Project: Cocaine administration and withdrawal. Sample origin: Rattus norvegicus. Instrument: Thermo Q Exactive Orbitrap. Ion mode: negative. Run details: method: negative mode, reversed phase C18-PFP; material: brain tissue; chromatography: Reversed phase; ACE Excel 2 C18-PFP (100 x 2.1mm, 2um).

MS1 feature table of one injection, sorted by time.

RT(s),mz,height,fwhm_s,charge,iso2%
101,407.2,6.2e3,2,-,-
102,933.4,2.8e4,2,1,22
102,461.1,7.0e3,3,-,-
102,520.0,6.2e3,5,-,-
102,193.1,5.9e3,3,-,-
102,250.1,4.3e4,2,1,-
102,227.1,2.1e4,2,-,-
102,259.1,1.9e4,2,-,-
102,395.2,1.0e4,2,1,-
102,129.0,8.5e3,7,-,-
102,635.3,7.6e3,3,1,-
103,466.2,6.1e3,7,-,-
103,314.1,3.7e4,3,1,-
103,160.0,3.0e4,2,1,-
103,739.0,1.1e4,2,1,-
103,761.2,1.0e4,4,1,-
103,229.2,9.9e3,2,-,-
103,244.2,7.1e3,2,-,-
103,467.2,6.6e3,2,-,-
104,238.0,4.6e4,2,1,-
104,257.1,3.6e4,2,-,-
104,263.1,1.6e4,2,-,-
104,256.2,1.2e4,3,-,-
104,125.0,1.1e4,2,-,-
104,600.3,9.0e3,2,-,-
104,281.2,8.9e3,3,-,-
105,267.1,2.7e4,2,1,-
105,258.1,2.1e4,2,-,-
105,410.1,4.7e4,2,1,-
105,400.2,2.1e4,3,1,-
105,549.1,1.1e4,2,-,-
106,383.2,2.1e4,2,1,-
106,362.2,1.1e4,2,1,-
106,469.3,6.6e3,3,1,-
106,468.2,6.1e3,2,-,-
106,416.1,5.9e4,2,1,20
106,279.1,5.5e4,2,1,-
106,131.1,1.9e4,2,1,-
106,562.2,8.8e3,2,1,-
106,719.3,6.2e3,3,-,-
107,849.8,1.4e4,2,-,-
107,208.1,4.8e4,2,1,-
107,426.1,4.8e4,2,1,10
107,313.1,3.7e4,2,-,-
107,542.0,1.3e4,2,1,-
107,544.0,6.4e3,3,-,-
108,257.0,3.3e4,3,-,-
108,252.1,3.1e4,2,1,-
108,545.1,1.3e4,2,-,-
108,300.9,9.7e3,3,-,-
108,352.1,6.5e3,2,-,-
108,661.8,2.4e4,2,1,-
108,684.2,1.5e4,2,1,-
108,458.2,1.1e4,2,-,-
109,202.1,3.5e4,2,1,-
109,977.0,3.0e4,2,1,-
109,522.1,1.5e4,4,1,24
109,130.1,1.4e4,2,-,-
109,390.1,9.0e3,3,1,-
109,837.2,8.4e3,3,-,-
109,705.1,8.3e3,2,1,-
109,916.3,7.9e3,2,-,-
109,924.1,7.6e3,3,1,-
109,551.1,7.1e3,2,-,-
109,281.2,4.7e4,2,1,-
109,607.2,3.9e4,2,1,-
109,609.3,3.0e4,2,1,-
109,190.0,1.6e4,2,1,-
109,522.3,1.4e4,3,1,26
109,814.7,1.1e4,2,1,-
109,922.2,1.0e4,2,1,-
109,817.1,7.7e3,2,-,-
109,638.1,7.5e3,2,1,-
110,395.2,1.6e4,2,-,-
110,712.1,8.0e3,3,1,-
110,437.2,7.5e3,5,-,-
110,525.7,1.4e4,1,-,-
110,419.2,1.1e4,2,-,-
111,243.1,5.2e4,2,1,7
111,153.1,9.9e3,2,1,-
111,187.2,6.8e3,3,-,-
111,240.0,2.6e4,2,-,-
111,341.1,1.8e4,2,-,-
111,443.2,1.3e4,2,-,-
111,444.2,1.1e4,2,1,-
111,758.9,1.1e4,2,-,-
111,983.9,9.7e3,1,-,-
111,276.1,6.0e3,2,-,-
112,436.2,2.1e4,4,-,-
112,270.1,1.1e4,2,-,-
112,454.2,1.3e4,5,1,-
112,536.2,8.5e3,2,-,-
112,386.2,6.9e3,2,-,-
113,352.0,1.7e4,2,-,-
113,286.1,8.3e3,3,-,-
113,411.2,4.8e4,1,1,-
114,775.0,1.1e4,3,-,-
114,452.2,7.2e3,3,-,-
114,499.2,6.2e3,2,-,-
114,453.3,3.5e4,2,-,-
114,356.1,1.8e4,2,1,-
114,284.9,1.1e4,2,-,-
114,241.2,8.9e3,3,-,-
114,287.1,6.2e3,4,-,-
114,475.2,5.9e3,6,-,-
115,331.1,1.5e4,2,-,-
115,811.8,1.0e4,2,1,-
115,332.2,6.3e3,3,-,-
115,526.3,1.1e4,2,1,28
115,551.3,8.8e3,3,-,-
115,249.1,5.0e4,2,1,-
115,385.3,3.0e4,3,1,27
115,521.2,1.6e4,2,1,-
115,219.3,1.1e4,2,-,-
115,596.3,8.6e3,3,1,-
115,990.2,8.2e3,3,-,-
115,598.3,7.6e3,5,-,-
115,465.2,6.4e3,2,-,-
115,909.6,6.3e3,3,-,-
115,599.5,6.1e3,2,-,-
116,715.3,3.7e4,2,1,13
116,540.4,3.4e4,3,1,29
116,345.0,3.4e4,2,1,-
116,218.1,2.3e4,2,-,-
116,245.2,1.7e4,2,-,-
116,215.1,1.4e4,2,-,-
116,231.1,1.4e4,2,1,-
116,617.3,1.3e4,2,-,-
116,360.1,1.3e4,2,1,-
116,240.1,1.2e4,2,-,-
116,753.5,1.1e4,3,1,-
116,413.1,9.6e3,2,-,-
116,234.2,8.6e3,2,-,-
116,359.2,7.7e3,5,-,-
116,592.2,7.6e3,5,-,-
116,344.1,7.0e3,3,-,-
116,560.2,6.7e3,4,-,-
116,364.2,6.6e3,3,-,-
116,384.3,6.4e3,4,-,-
116,549.1,5.8e4,2,1,-
116,187.2,3.0e4,3,-,-
116,940.5,1.1e4,2,-,-
116,230.1,1.1e4,3,-,-
116,716.2,9.2e3,4,1,-
116,714.2,8.8e3,4,-,-
116,556.2,8.8e3,5,-,-
116,917.1,8.2e3,3,1,-
116,170.2,8.1e3,2,-,-
116,367.3,8.0e3,3,-,-
116,752.6,6.5e3,3,-,-
116,404.0,6.5e3,2,-,-
116,732.2,6.4e3,5,-,-
116,235.1,6.3e3,2,-,-
116,744.1,5.9e3,12,-,-
117,563.2,1.4e4,3,1,-
117,377.1,1.2e4,2,-,-
117,532.3,9.1e3,3,-,-
117,745.2,8.6e3,2,1,-
117,314.2,8.6e3,4,-,-
117,375.2,8.4e3,2,-,-
117,737.3,8.1e3,3,-,-
117,337.1,6.3e3,2,-,-
117,368.3,3.4e4,2,-,-
117,293.2,2.7e4,2,1,-
117,322.1,1.9e4,2,1,-
117,691.2,1.4e4,2,1,-
117,438.3,9.7e3,3,-,-
117,326.2,9.0e3,3,1,-
117,210.1,8.5e3,4,-,-
117,308.2,8.0e3,3,-,-
117,557.3,7.4e3,5,1,-
117,909.1,6.7e3,2,1,-
117,761.2,5.9e3,7,-,-
118,328.9,5.6e4,2,1,-
118,683.1,5.4e4,2,1,-
118,516.3,5.2e4,3,1,29
118,369.1,4.7e4,3,1,15
118,147.1,1.3e4,2,-,-
118,351.2,1.1e4,2,-,-
118,536.0,8.2e3,2,-,-
118,335.2,8.1e3,2,-,-
118,449.1,7.6e3,3,-,-
118,800.7,7.5e3,2,1,-
118,473.5,7.2e3,2,-,-
118,487.1,6.1e3,4,-,-
118,243.2,6.0e3,3,-,-
118,891.4,5.9e3,6,1,-
118,862.6,1.9e4,2,-,-
118,868.3,1.4e4,4,1,-
118,675.3,1.4e4,2,-,-
118,721.3,1.3e4,3,1,-
118,803.3,7.7e3,4,-,-
118,712.2,7.3e3,2,1,-
118,704.4,7.1e3,4,-,-
118,349.2,6.8e3,2,-,-
118,433.4,6.7e3,5,-,-
118,205.1,6.2e3,3,-,-
118,358.1,2.5e4,2,-,-
118,861.8,1.3e4,2,-,-
118,644.0,1.2e4,3,1,-
118,219.1,9.3e3,2,-,-
118,575.1,9.0e3,4,1,-
118,574.3,8.8e3,3,-,-
118,804.2,7.5e3,1,1,-
118,606.3,7.2e3,4,-,-
118,388.2,6.9e3,4,-,-
118,725.5,6.6e3,3,-,-
119,431.1,1.4e4,2,1,-
119,725.0,8.2e3,5,-,-
119,134.0,2.7e4,2,-,-
119,279.2,1.6e4,2,1,-
119,533.0,1.4e4,2,-,-
119,822.9,1.1e4,2,-,-
119,430.2,9.0e3,2,-,-
119,453.2,8.9e3,2,-,-
119,541.2,8.2e3,3,-,-
119,720.1,6.6e3,3,-,-
119,618.2,6.2e3,2,-,-
119,555.1,6.1e3,4,-,-
120,304.1,5.2e4,2,-,-
120,306.1,1.5e4,2,1,-
120,283.2,8.5e3,3,-,-
120,300.2,7.9e3,3,-,-
121,694.3,3.6e4,4,-,-
121,477.3,8.9e3,2,1,-
121,705.3,8.4e3,2,-,-
121,706.2,6.9e3,3,-,-
121,694.8,4.1e4,2,-,-
121,194.1,2.2e4,2,-,-
122,251.2,1.7e4,2,1,-
122,592.2,1.7e4,2,1,-
122,590.2,1.4e4,2,1,-
122,689.3,8.5e3,2,1,-
123,313.1,5.0e4,2,1,-
123,728.6,2.0e4,5,-,-
123,178.1,1.6e4,2,-,-
123,680.3,1.4e4,4,-,-
123,416.1,4.2e4,2,1,-
123,810.3,1.4e4,2,1,-
123,215.1,1.3e4,2,-,-
123,311.1,8.4e3,2,-,-
124,411.1,1.6e4,3,1,-
124,438.1,1.2e4,3,1,-
124,406.3,7.6e3,2,1,-
124,493.3,7.1e3,4,-,-
124,756.9,1.2e4,4,-,-
124,179.1,1.1e4,2,-,-
124,885.8,1.1e4,4,-,-
124,430.2,1.1e4,3,-,-
125,754.1,4.0e4,2,1,15
125,777.1,3.6e4,2,1,17
125,540.2,1.8e4,3,1,-
125,692.1,1.6e4,3,1,26
125,776.2,9.8e3,2,-,-
125,495.0,5.9e3,4,-,-
125,182.0,2.5e4,2,-,-
125,257.4,1.1e4,4,-,-
125,680.3,2.4e4,2,1,-
125,549.2,2.3e4,2,1,-
125,729.3,1.8e4,2,-,-
125,315.2,1.4e4,2,-,-
125,502.0,9.2e3,2,1,-
125,486.3,6.8e3,2,-,-
126,395.2,2.1e4,2,-,-
126,766.6,1.6e4,2,-,-
126,129.0,1.5e4,3,-,-
126,434.1,1.3e4,2,1,-
126,571.2,6.1e3,2,-,-
126,420.3,6.0e3,3,-,-
126,221.1,1.2e4,2,-,-
126,201.1,9.7e3,2,1,-
126,267.2,9.2e3,4,1,-
126,220.2,7.5e3,3,-,-
126,488.2,6.2e3,5,1,-
127,363.1,2.7e4,2,1,-
127,714.4,2.0e4,2,-,-
127,409.1,6.9e3,2,-,-
127,144.0,5.7e4,2,1,-
127,376.8,5.3e4,2,-,-
127,863.9,2.7e4,2,1,-
127,399.1,1.6e4,2,-,-
127,537.2,1.5e4,3,-,-
127,728.0,1.1e4,2,-,-
127,726.1,1.1e4,2,-,-
128,212.0,4.9e4,2,1,10
128,165.1,4.6e4,2,1,-
128,653.0,4.0e4,2,1,-
128,260.2,2.3e4,2,-,-
128,539.1,2.0e4,3,1,-
128,538.3,1.3e4,3,-,-
128,576.3,2.4e4,2,1,16
128,288.2,2.3e4,3,1,-
128,675.2,1.7e4,2,1,-
128,845.1,1.3e4,3,-,-
128,348.1,1.0e4,3,-,-
128,731.0,9.0e3,1,1,-
128,615.2,6.1e3,3,-,-
129,518.2,5.7e4,2,1,-
129,630.7,2.6e4,2,-,-
129,545.0,2.5e4,2,1,-
129,705.2,2.0e4,3,1,-
129,378.0,1.4e4,3,-,-
129,707.2,8.6e3,2,-,-
129,758.6,8.3e3,2,-,-
129,708.2,7.0e3,2,-,-
129,617.1,6.0e3,2,1,-
129,645.0,4.1e4,2,1,-
129,874.9,4.0e4,3,1,13
129,735.1,3.7e4,2,1,-
130,772.7,2.4e4,2,-,-
130,598.0,2.4e4,2,1,-
130,737.3,1.8e4,2,1,-
130,795.2,1.4e4,1,-,-
130,454.2,1.4e4,2,-,-
130,811.9,8.5e3,3,-,-
130,967.3,8.4e3,2,1,29
130,394.2,7.6e3,3,-,-
130,558.2,7.3e3,2,-,-
130,947.6,7.1e3,4,-,-
130,372.2,7.0e3,2,-,-
130,559.1,6.5e3,2,-,-
130,608.2,6.5e3,2,-,-
130,913.8,6.1e3,3,-,-
130,751.9,6.2e4,2,1,-
130,797.0,4.2e4,2,1,29
130,194.1,3.8e4,2,-,-
130,392.2,2.2e4,2,1,-
130,588.1,1.5e4,3,1,-
130,751.2,1.2e4,2,-,-
130,691.9,9.4e3,4,-,-
130,624.1,8.3e3,3,-,-
130,988.8,6.0e3,3,-,-
130,395.2,5.9e4,2,1,-
130,254.0,2.8e4,2,-,-
130,727.0,2.0e4,2,-,-
130,626.8,1.6e4,2,1,-
130,921.9,7.1e3,2,-,-
130,998.4,7.1e3,4,1,-
130,587.1,5.9e3,4,-,-
131,647.4,5.0e4,2,-,-
131,563.3,3.5e4,2,-,-
131,859.3,3.2e4,2,-,-
131,562.0,2.6e4,2,-,-
131,686.4,2.4e4,2,1,-
131,275.1,2.1e4,2,-,-
131,253.0,2.0e4,2,-,-
131,858.3,1.7e4,2,-,-
131,604.0,1.5e4,2,-,-
131,879.4,1.4e4,2,-,-
131,880.4,1.3e4,3,-,-
131,302.3,1.0e4,4,-,-
131,688.2,1.0e4,2,1,-
131,335.2,9.1e3,2,1,-
131,306.2,8.6e3,3,-,-
131,538.3,7.2e3,4,-,-
131,524.1,6.7e3,4,-,-
131,962.2,6.6e3,4,-,-
131,854.1,6.0e3,10,-,-
131,561.0,4.2e4,2,-,-
131,645.4,2.7e4,2,1,-
131,731.2,2.6e4,2,1,-
131,642.5,2.1e4,2,-,-
131,854.4,1.4e4,2,-,-
131,316.2,1.1e4,3,1,-
131,231.2,1.0e4,2,-,-
131,438.4,1.0e4,3,-,-
131,874.2,1.0e4,1,-,-
131,520.3,1.0e4,2,-,-
131,164.1,8.6e3,3,-,-
131,235.2,7.9e3,2,-,-
131,315.2,7.6e3,4,-,-
131,597.3,7.3e3,2,-,-
131,620.2,7.2e3,4,-,-
131,314.2,6.7e3,5,-,-
131,659.2,6.5e3,4,-,-
131,621.2,6.4e3,3,-,-
131,523.2,6.2e3,3,-,-
131,800.3,6.1e3,4,-,-
132,570.0,6.1e4,2,1,-
132,340.0,4.4e4,2,-,-
132,844.2,2.9e4,2,1,-
132,434.2,2.8e4,2,1,-
132,568.3,2.5e4,2,-,-
132,641.4,2.1e4,2,-,-
132,559.9,1.9e4,2,-,-
132,548.3,1.8e4,2,-,-
132,869.3,1.2e4,2,-,-
132,794.5,1.1e4,6,-,-
132,615.8,1.0e4,2,-,-
132,324.3,9.8e3,3,-,-
132,706.9,9.6e3,2,-,-
132,886.1,8.8e3,2,1,-
132,376.2,8.8e3,1,-,-
132,863.6,8.4e3,2,-,-
132,973.9,6.2e3,3,-,-
132,551.3,3.7e4,2,1,17
132,637.4,2.2e4,2,-,-
132,673.3,1.5e4,2,1,-
132,384.0,1.4e4,2,-,-
132,864.4,1.3e4,2,1,-
